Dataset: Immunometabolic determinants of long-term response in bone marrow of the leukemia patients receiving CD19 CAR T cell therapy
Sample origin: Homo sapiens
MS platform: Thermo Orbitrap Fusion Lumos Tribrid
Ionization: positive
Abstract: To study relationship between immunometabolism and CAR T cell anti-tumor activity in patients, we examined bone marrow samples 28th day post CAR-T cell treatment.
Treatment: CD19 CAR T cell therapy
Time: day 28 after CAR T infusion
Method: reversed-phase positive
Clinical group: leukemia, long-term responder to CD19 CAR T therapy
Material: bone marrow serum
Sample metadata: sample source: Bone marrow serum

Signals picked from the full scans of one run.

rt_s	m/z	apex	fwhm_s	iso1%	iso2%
452	644.0489	2.0e6	2	-	-
452	603.5995	1.9e6	6	-	-
452	644.2495	1.3e6	3	-	-
452	1327.1106	1.3e6	3	-	-
452	834.7002	9.8e5	3	-	-
453	1346.6435	5.3e6	3	-	-
453	1347.0727	5.1e6	3	-	-
453	1347.2174	4.5e6	2	-	-
453	1047.3919	4.1e6	3	270	-
453	943.0553	3.5e6	2	-	-
453	1178.0639	3.2e6	2	-	-
453	1047.2809	2.6e6	4	-	-
453	1346.3596	2.5e6	2	100	-
453	604.0555	9.2e5	4	-	-
453	1346.5015	3.8e6	3	-	-
453	1048.2814	2.9e6	5	-	-
453	331.2056	1.6e6	2	-	-
453	942.9519	1.6e6	3	-	-
453	943.1545	1.6e6	3	-	-
454	1387.9417	5.1e6	3	109	-
454	1079.7356	5.0e6	3	281	-
454	178.2872	4.2e6	3	-	-
454	972.1633	3.5e6	3	-	-
454	1080.6259	3.4e6	3	-	-
454	972.2632	2.8e6	2	-	-
454	1206.0733	2.4e6	3	-	-
454	1387.7966	2.3e6	2	-	-
454	972.0639	2.1e6	3	-	-
454	1220.3192	1.9e6	3	-	-
454	576.3956	9.1e5	6	-	-
454	1206.4476	8.3e5	2	-	-
454	972.3642	2.8e6	2	-	-
454	1219.9509	1.5e6	3	-	-
454	1220.5723	1.3e6	3	-	-
455	464.1916	1.7e6	3	-	-
456	333.1447	5.0e6	3	-	-
456	620.4217	8.8e5	4	-	-
457	884.2037	7.7e5	6	-	-
458	295.1520	8.2e5	4	-	-
458	884.3300	7.4e5	6	-	-
458	664.4485	6.9e5	4	-	-
460	458.3326	1.0e6	7	-	-
460	113.9636	1.8e6	38	-	-
460	1209.6215	1.1e6	2	-	-
460	1209.4241	7.4e5	3	-	-
460	1209.3203	6.9e5	3	-	-
461	263.0297	1.5e6	2	-	-
461	278.1387	9.3e5	4	-	-
461	1209.5194	8.5e5	3	-	-
462	968.0092	2.9e6	3	-	-
462	967.8833	2.9e6	3	-	-
462	606.3486	2.6e6	2	-	-
462	967.6329	2.3e6	2	83	-
462	1106.1523	2.0e6	3	-	-
462	271.1724	1.2e6	28	-	-
462	968.3862	1.1e6	2	-	-
462	1209.7223	7.9e5	2	-	-
462	1106.2950	2.7e6	3	-	-
462	1106.0088	2.3e6	3	-	-
462	967.7591	2.2e6	3	64	-
462	1105.8654	1.7e6	3	-	-
462	502.3587	1.2e6	6	-	-
462	1105.7235	1.1e6	2	69	-
462	1106.4389	1.1e6	5	-	-
462	123.0804	1.1e6	25	-	-
462	1106.5847	9.7e5	3	-	-
462	167.0128	7.0e5	21	-	-
462	951.8772	7.0e5	3	-	-
464	877.3689	2.6e6	2	-	-
464	1117.1821	8.5e5	3	-	-
465	460.2180	3.1e6	2	-	-
465	546.3851	1.7e6	6	-	-
465	1277.0599	1.7e6	3	-	-
465	269.1568	1.3e6	25	-	-
465	1297.7843	1.3e6	3	-	-
465	1276.7766	1.1e6	3	-	-
465	1117.3069	8.0e5	2	-	-
466	1135.6867	2.7e6	2	-	-
466	1114.6787	1.4e6	3	-	-
466	1135.4386	1.4e6	3	-	-
466	1297.3531	1.4e6	4	-	-
466	1298.0729	1.3e6	3	-	-
466	1122.2930	1.0e6	3	-	-
466	1486.4044	4.8e6	3	172	-
466	1297.6416	2.2e6	2	-	-
466	1280.0625	2.1e6	4	-	-
466	1280.7726	1.7e6	3	-	-
466	1267.9176	1.7e6	3	-	-
466	141.6100	1.7e6	2	-	-
466	1280.6318	1.6e6	3	-	-
466	141.6259	1.6e6	2	-	-
466	1120.4303	1.6e6	2	-	-
466	1282.1924	1.5e6	2	-	-
466	141.5941	1.5e6	2	-	-
466	1121.9223	1.3e6	2	-	-
466	1280.4877	1.2e6	3	-	-
466	1280.9135	1.2e6	4	100	-
466	141.5783	1.1e6	2	-	-
466	123.9089	1.1e6	2	-	-
466	1272.6335	1.0e6	3	-	-
466	1135.5624	1.0e6	5	-	-
466	1120.9335	7.1e5	3	-	-
467	1486.2374	3.8e6	3	171	-
467	178.2897	3.8e6	4	-	-
467	1280.2042	2.0e6	3	-	-
467	1120.1783	1.5e6	3	74	-
467	1272.4903	9.6e5	2	-	-
467	1277.6237	7.1e5	2	-	-
467	318.1913	1.2e6	4	-	-
468	1368.3689	5.1e6	3	-	-
468	1368.6743	4.6e6	2	-	-
468	178.2874	3.6e6	3	-	-
468	1368.0945	2.8e6	3	-	-
468	1197.2080	2.2e6	3	-	-
468	363.2168	1.9e6	2	-	-
468	421.1495	1.9e6	3	-	-
468	590.4113	1.1e6	6	-	-
468	634.4374	1.1e6	4	-	-
468	323.1467	8.9e5	9	-	-
468	1026.2638	5.4e6	3	80	-
468	1173.4449	4.9e6	3	-	-
468	281.1384	4.9e6	2	-	-
468	1026.1391	4.1e6	2	156	-
468	1368.2383	3.2e6	3	-	-
468	1172.4427	3.2e6	3	-	-
468	1026.8910	2.5e6	2	-	-
468	393.1546	1.9e6	2	-	-
468	1027.0156	1.9e6	3	-	-
468	1367.9473	1.7e6	3	-	-
468	1197.5830	1.5e6	2	-	-
468	1026.0139	1.3e6	3	-	-
468	1368.0144	1.3e6	3	-	-
468	1367.6710	1.2e6	3	134	-
468	100.5099	7.1e5	18	-	-
469	246.2429	5.1e6	2	-	-
470	1104.5626	3.5e6	5	-	-
470	981.7253	2.9e6	4	-	-
470	606.3489	2.0e6	2	-	-
470	1104.3142	3.9e6	3	-	-
470	1104.4387	3.5e6	3	-	-
470	981.6133	3.3e6	6	-	-
470	981.9472	2.8e6	3	-	-
470	982.1720	2.1e6	2	-	-
470	678.4641	1.3e6	2	-	-
470	1079.3032	1.2e6	3	-	-
470	139.9878	9.4e5	27	-	-
471	981.8364	2.9e6	5	-	-
471	1104.8133	1.7e6	3	-	-
471	1109.6887	3.7e6	4	-	-
471	1267.4976	2.7e6	4	-	-
471	1267.7853	2.5e6	2	-	-
471	959.6047	1.2e6	3	-	-
472	1267.3508	4.7e6	5	-	-
472	1108.9366	4.1e6	4	191	-
472	986.0552	3.5e6	4	-	-
472	1267.6408	3.2e6	4	-	-
472	1109.8130	3.1e6	6	-	-
472	986.5036	2.9e6	2	-	-
472	1122.1910	4.0e6	4	89	-
472	1093.3032	3.7e6	5	-	-
472	1106.9327	2.8e6	3	-	-
472	986.3902	2.5e6	4	-	-
472	998.0597	2.1e6	4	-	-
473	1122.3187	4.9e6	3	78	-
473	1122.4428	3.6e6	3	-	-
473	984.3901	3.6e6	3	-	-
473	997.8399	3.1e6	2	-	-
473	1468.7434	3.1e6	3	235	-
473	997.9511	2.9e6	4	-	-
473	122.4649	2.9e6	2	-	-
473	1091.1806	2.8e6	3	-	-
473	997.7279	2.5e6	3	-	-
473	981.2780	2.3e6	3	-	-
473	122.4510	2.3e6	2	-	-
473	1106.8095	2.2e6	5	-	-
473	1092.9238	1.9e6	3	131	-
474	1107.1884	5.2e6	3	71	-
474	1240.7737	5.0e6	2	94	-
474	1468.9095	4.6e6	3	183	-
474	1103.9364	4.6e6	5	50	-
474	1241.6326	4.5e6	3	-	-
474	262.2377	3.7e6	2	-	-
474	1107.0621	3.7e6	4	116	-
474	981.5011	3.1e6	7	-	-
474	1073.4229	2.9e6	2	-	-
474	984.1658	2.9e6	2	-	-
474	965.2718	4.6e6	3	204	-
474	1100.1845	2.3e6	2	-	-
474	984.5023	2.1e6	3	-	-
474	1118.4403	1.8e6	2	-	-
475	1028.0604	4.7e6	2	116	-
475	299.1394	4.6e6	2	-	-
475	1027.9493	3.4e6	2	-	-
475	684.3954	3.0e6	2	-	-
475	1027.8408	2.3e6	2	-	-
476	1158.8200	1.5e6	2	-	-
476	269.1568	1.0e6	7	-	-
477	478.1977	2.8e6	3	-	-
477	1237.7875	2.7e6	2	-	-
477	1237.6419	2.6e6	3	-	-
